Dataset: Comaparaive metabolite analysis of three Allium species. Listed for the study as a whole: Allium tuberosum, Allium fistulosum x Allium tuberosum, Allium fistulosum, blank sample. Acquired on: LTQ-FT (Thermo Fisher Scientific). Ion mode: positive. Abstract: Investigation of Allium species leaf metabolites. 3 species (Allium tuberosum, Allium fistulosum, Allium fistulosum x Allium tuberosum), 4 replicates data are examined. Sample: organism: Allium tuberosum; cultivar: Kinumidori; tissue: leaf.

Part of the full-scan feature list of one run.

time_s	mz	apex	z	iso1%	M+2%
2472	464.125	2.6e4	-	-	-
2475	962.800	5.6e4	-	-	-
2475	1407.793	4.6e4	3	237	-
2475	343.267	2.6e4	-	-	-
2475	142.098	2.3e4	-	-	-
2475	1408.734	2.2e4	-	-	-
2475	810.955	1.9e4	-	-	-
2477	1409.129	7.1e4	-	-	-
2477	591.070	2.2e4	-	-	-
2478	224.012	8.6e4	-	-	-
2478	599.431	4.7e4	1	48	-
2478	1070.577	3.4e4	-	-	-
2478	1056.314	2.9e4	-	-	-
2478	682.078	2.0e4	-	-	-
2478	399.046	1.9e4	-	-	-
2480	962.048	9.5e4	1	31	-
2480	856.261	5.2e4	-	-	-
2480	683.091	3.3e4	-	-	-
2480	628.211	2.0e4	-	-	-
2480	811.387	1.9e4	-	-	-
2482	615.406	2.2e4	-	-	-
2482	315.081	1.9e4	-	-	-
2484	371.102	2.6e4	-	-	-
2485	1070.076	3.6e4	-	-	-
2485	1408.399	2.2e4	-	-	-
2487	810.903	9.5e4	-	-	-
2487	264.090	5.9e4	-	-	-
2487	1070.327	3.3e4	-	-	-
2487	811.440	2.0e4	-	-	-
2487	540.940	1.8e4	-	-	-
2489	463.114	1.9e4	-	-	-
2489	298.082	1.8e4	-	-	-
2490	454.294	9.4e4	-	-	-
2490	236.185	8.3e4	-	-	-
2490	473.065	1.9e4	-	-	-
2492	610.275	7.4e4	-	-	-
2492	532.349	4.7e4	-	-	-
2492	317.096	4.1e4	-	-	-
2492	537.142	4.0e4	-	-	-
2492	615.248	3.7e4	-	-	-
2492	380.037	3.0e4	-	-	-
2494	236.184	8.3e4	-	-	-
2494	741.198	2.2e4	-	-	-
2494	380.028	2.2e4	-	-	-
2494	480.149	1.9e4	-	-	-
2496	224.012	7.5e4	-	-	-
2496	389.104	6.2e4	-	-	-
2496	249.206	3.6e4	-	-	-
2496	1495.702	2.6e4	-	-	-
2496	315.081	2.0e4	-	-	-
2498	297.083	9.6e4	-	-	-
2498	1056.564	3.8e4	-	-	-
2498	317.099	2.1e4	-	-	-
2500	463.125	9.9e4	-	-	-
2500	469.355	7.5e4	1	40	-
2500	378.029	3.8e4	-	-	-
2500	609.313	2.3e4	-	-	-
2500	810.359	2.0e4	-	-	-
2500	406.139	1.9e4	-	-	-
2502	609.241	2.2e4	-	-	-
2502	758.108	2.0e4	-	-	-
2504	810.437	4.7e4	-	-	-
2504	810.340	2.0e4	-	-	-
2506	609.292	1.4e5	-	-	-
2506	496.340	1.2e5	1	43	-
2506	379.039	1.1e5	-	-	-
2508	224.012	8.5e4	-	-	-
2508	756.111	6.7e4	-	-	-
2508	409.032	3.0e4	-	-	-
2508	378.028	2.9e4	-	-	-
2508	539.138	2.0e4	-	-	-
2510	537.142	5.1e4	-	-	-
2510	810.887	3.0e4	-	-	-
2510	253.086	2.9e4	-	-	-
2514	376.032	4.2e4	-	-	-
2514	537.158	3.0e4	-	-	-
2516	1133.747	3.6e4	-	-	-
2516	482.155	2.1e4	-	-	-
2516	1141.664	2.1e4	-	-	-
2518	315.088	1.2e5	1	33	21
2518	563.057	2.6e4	-	-	-
2520	293.211	4.3e4	-	-	-
2520	811.406	4.0e4	-	-	-
2520	415.018	1.9e4	-	-	-
2522	249.206	3.2e4	-	-	-
2522	315.081	2.2e4	-	-	-
2522	1070.325	2.0e4	-	-	-
2524	810.384	4.2e4	1	39	-
2524	538.141	1.9e4	-	-	-
2526	1123.645	1.9e4	-	-	-
2527	224.012	7.8e4	-	-	-
2527	378.029	3.2e4	-	-	-
2529	297.083	9.5e4	-	-	-
2529	338.109	5.9e4	-	-	-
2529	376.032	4.1e4	-	-	-
2529	345.282	3.2e4	-	-	-
2529	473.065	2.1e4	-	-	-
2529	316.101	2.1e4	-	-	-
2529	371.156	2.0e4	-	-	-
2531	599.401	6.0e4	1	39	-
2531	539.139	2.4e4	-	-	-
2531	810.372	2.1e4	-	-	-
2535	470.358	3.0e4	-	-	-
2536	358.368	7.0e4	-	-	-
2536	812.423	2.7e4	-	-	-
2536	686.188	1.9e4	-	-	-
2538	264.090	5.4e4	-	-	-
2538	399.046	2.0e4	-	-	-
2540	1132.744	4.6e4	-	-	-
2540	464.125	3.2e4	-	-	-
2540	521.137	2.7e4	-	-	-
2542	758.555	2.0e4	-	-	-
2544	778.523	2.3e4	-	-	-
2544	465.122	2.1e4	-	-	-
2544	223.491	2.0e4	-	-	-
2545	778.541	1.2e5	-	-	-
2545	1125.690	2.3e4	-	-	-
2545	818.416	2.3e4	-	-	-
2547	389.104	7.1e4	-	-	-
2547	482.155	2.6e4	-	-	-
2549	463.137	8.2e4	-	-	-
2549	541.283	3.0e4	-	-	-
2549	621.259	2.4e4	-	-	-
2549	540.605	2.0e4	-	-	-
2551	512.274	2.7e4	-	-	-
2551	611.159	2.2e4	-	-	-
2551	467.125	2.1e4	-	-	-
2553	379.039	1.1e5	-	-	-
2553	297.137	3.3e4	-	-	-
2553	378.028	3.3e4	-	-	-
2555	810.380	3.6e4	2	82	-
2555	818.917	2.6e4	-	-	-
2555	1139.617	2.0e4	1	60	-
2556	1140.660	5.2e4	-	-	-
2556	1057.066	1.9e4	-	-	-
2556	811.440	1.8e4	-	-	-
2558	236.184	8.9e4	-	-	-
2558	241.075	1.8e4	-	-	-
2560	249.206	3.2e4	-	-	-
2560	483.050	2.7e4	-	-	-
2561	779.544	5.0e4	-	-	-
2561	327.271	2.0e4	-	-	-
2563	224.012	4.3e4	-	-	-
2563	811.406	4.2e4	-	-	-
2563	465.122	2.5e4	-	-	-
2563	778.524	2.4e4	-	-	-
2564	315.090	2.7e4	-	-	-
2564	614.166	2.1e4	-	-	-
2566	376.032	4.8e4	-	-	-
2566	291.702	2.3e4	-	-	-
2567	599.412	9.2e4	-	-	-
2567	371.102	4.4e4	-	-	-
2567	554.169	3.1e4	-	-	-
2569	463.125	1.3e5	-	-	-
2569	389.117	1.1e5	-	-	-
2569	249.206	4.0e4	-	-	-
2569	378.028	4.0e4	-	-	-
2569	253.086	2.3e4	-	-	-
2570	371.156	2.8e4	-	-	-
2576	463.117	4.9e4	-	-	-
2576	1138.309	2.2e4	-	-	-
2576	686.189	2.0e4	-	-	-
2576	540.940	1.9e4	-	-	-
2579	481.158	3.8e4	-	-	-
2579	830.132	2.5e4	-	-	-
2579	704.212	2.0e4	-	-	-
2581	371.102	4.5e4	-	-	-
2581	1155.315	3.0e4	-	-	-
2581	538.141	2.4e4	-	-	-
2581	483.051	2.4e4	-	-	-
2581	862.996	2.2e4	-	-	-
2581	609.313	2.0e4	-	-	-
2583	392.109	4.1e4	-	-	-
2583	391.104	2.3e4	-	-	-
2585	389.103	7.4e4	-	-	-
2585	810.938	4.0e4	-	-	-
2585	345.283	3.5e4	-	-	-
2585	866.488	3.0e4	2	135	-
2587	378.029	4.2e4	-	-	-
2588	379.039	1.2e5	-	-	-
2588	811.406	3.6e4	-	-	-
2588	1137.973	3.2e4	-	-	-
2588	1136.970	2.9e4	3	213	-
2588	810.873	2.1e4	-	-	-
2590	862.745	2.7e4	-	-	-
2590	810.453	2.0e4	-	-	-
2590	241.074	1.9e4	-	-	-
2592	1137.639	6.6e4	-	-	-
2592	866.738	3.6e4	2	121	-
2592	620.441	2.3e4	-	-	-
2594	464.125	3.8e4	-	-	-
2594	554.169	2.9e4	-	-	-
2594	804.542	2.6e4	-	-	-
2594	406.139	2.4e4	-	-	-
2594	343.227	2.0e4	-	-	-
2596	1038.662	3.2e4	-	-	-
2596	812.422	2.3e4	-	-	-
2597	309.998	3.5e4	-	-	-
2597	742.199	1.9e4	-	-	-
2599	376.043	6.3e4	-	-	-
